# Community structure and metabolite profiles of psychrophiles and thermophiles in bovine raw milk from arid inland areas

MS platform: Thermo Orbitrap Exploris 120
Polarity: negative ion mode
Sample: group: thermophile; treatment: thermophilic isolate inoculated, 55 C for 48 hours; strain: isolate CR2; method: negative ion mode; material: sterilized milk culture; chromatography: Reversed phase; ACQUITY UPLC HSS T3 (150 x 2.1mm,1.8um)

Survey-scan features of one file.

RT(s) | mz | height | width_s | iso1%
3 | 173.036 | 1.7e4 | 3 | -
3 | 117.929 | 2.9e5 | 3 | -
5 | 129.056 | 1.4e5 | 9 | -
7 | 173.056 | 2.1e4 | 9 | -
8 | 130.088 | 6.7e4 | 7 | -
9 | 127.015 | 3.4e4 | 13 | -
9 | 194.925 | 1.8e4 | 4 | -
10 | 129.056 | 1.4e5 | 4 | -
12 | 101.025 | 1.1e5 | 12 | -
12 | 114.934 | 1.3e5 | 28 | -
13 | 194.897 | 6.4e4 | 8 | -
14 | 194.895 | 7.4e4 | 39 | -
14 | 394.765 | 3.2e4 | 30 | 21
15 | 118.927 | 7.3e4 | 3 | -
15 | 111.020 | 7.8e4 | 22 | -
16 | 194.891 | 2.7e4 | 11 | -
17 | 173.036 | 1.7e4 | 5 | -
17 | 173.056 | 2.6e4 | 10 | -
17 | 351.871 | 1.9e4 | 2 | -
17 | 272.891 | 2.4e4 | 2 | -
18 | 129.056 | 1.5e5 | 5 | -
18 | 349.008 | 1.9e4 | 11 | -
19 | 101.025 | 1.1e5 | 3 | -
22 | 375.006 | 3.4e4 | 16 | -
22 | 129.056 | 1.5e5 | 5 | -
23 | 117.929 | 2.5e5 | 3 | -
24 | 129.056 | 1.4e5 | 1 | -
24 | 101.025 | 1.1e5 | 3 | -
25 | 117.929 | 2.3e5 | 2 | -
26 | 173.056 | 2.2e4 | 3 | -
26 | 491.342 | 1.2e5 | 2 | 33
26 | 425.990 | 1.8e4 | 32 | -
27 | 173.036 | 1.9e4 | 5 | -
29 | 132.924 | 2.9e4 | 20 | -
29 | 111.045 | 2.6e4 | 19 | -
30 | 129.056 | 1.5e5 | 2 | -
30 | 101.025 | 1.1e5 | 8 | -
31 | 117.929 | 2.3e5 | 2 | -
31 | 214.950 | 2.3e4 | 11 | -
32 | 112.986 | 7.3e4 | 14 | -
32 | 114.934 | 1.1e5 | 14 | -
32 | 124.041 | 3.5e4 | 11 | -
33 | 117.929 | 2.2e5 | 3 | -
33 | 129.056 | 1.5e5 | 3 | -
33 | 188.065 | 1.7e4 | 14 | -
34 | 173.056 | 2.7e4 | 10 | -
37 | 117.929 | 2.1e5 | 2 | -
37 | 129.056 | 1.5e5 | 3 | -
39 | 274.891 | 5.4e4 | 30 | -
39 | 166.023 | 3.1e4 | 26 | -
39 | 474.891 | 2.3e4 | 12 | -
39 | 173.036 | 1.9e4 | 4 | -
40 | 216.854 | 2.5e5 | 3 | -
40 | 273.892 | 2.2e5 | 33 | -
40 | 138.971 | 1.5e5 | 2 | -
40 | 270.926 | 4.1e4 | 2 | -
40 | 214.860 | 2.9e4 | 3 | -
40 | 356.020 | 2.9e4 | 4 | -
40 | 252.915 | 2.8e4 | 2 | -
40 | 179.035 | 2.5e4 | 13 | -
40 | 182.998 | 2.4e4 | 2 | -
40 | 317.891 | 2.3e4 | 4 | -
40 | 315.894 | 2.0e4 | 6 | -
40 | 154.966 | 1.9e4 | 5 | -
40 | 398.806 | 1.8e4 | 2 | -
40 | 348.903 | 1.7e4 | 2 | -
40 | 112.938 | 2.0e5 | 2 | -
40 | 168.982 | 1.4e5 | 2 | -
40 | 294.832 | 9.7e4 | 3 | 33
40 | 194.997 | 7.0e4 | 2 | -
40 | 217.854 | 5.6e4 | 3 | -
40 | 152.987 | 3.7e4 | 2 | -
40 | 216.910 | 3.5e4 | 2 | -
40 | 194.927 | 3.1e4 | 2 | -
40 | 372.808 | 2.7e4 | 3 | 32
40 | 174.938 | 2.3e4 | 2 | -
40 | 200.987 | 2.0e4 | 3 | -
40 | 196.886 | 2.0e4 | 3 | -
40 | 184.959 | 2.4e5 | 3 | -
40 | 170.943 | 2.0e5 | 3 | 4
40 | 145.015 | 4.3e4 | 4 | -
40 | 192.895 | 4.1e4 | 2 | -
40 | 209.013 | 4.0e4 | 3 | -
40 | 376.858 | 3.9e4 | 3 | -
40 | 115.004 | 3.0e4 | 5 | -
40 | 394.869 | 2.6e4 | 4 | -
40 | 182.943 | 2.5e4 | 3 | -
40 | 186.955 | 2.3e4 | 3 | -
40 | 373.008 | 2.2e4 | 4 | -
40 | 198.974 | 1.8e4 | 3 | -
41 | 345.050 | 3.7e4 | 2 | -
41 | 241.036 | 2.4e4 | 3 | -
41 | 196.959 | 2.3e4 | 3 | -
41 | 194.891 | 2.1e4 | 4 | -
41 | 210.005 | 6.8e4 | 3 | 12
41 | 439.056 | 3.7e4 | 3 | -
41 | 351.870 | 3.4e4 | 18 | -
41 | 171.911 | 2.4e4 | 6 | -
42 | 409.045 | 5.0e4 | 3 | 20
42 | 194.918 | 4.6e4 | 2 | -
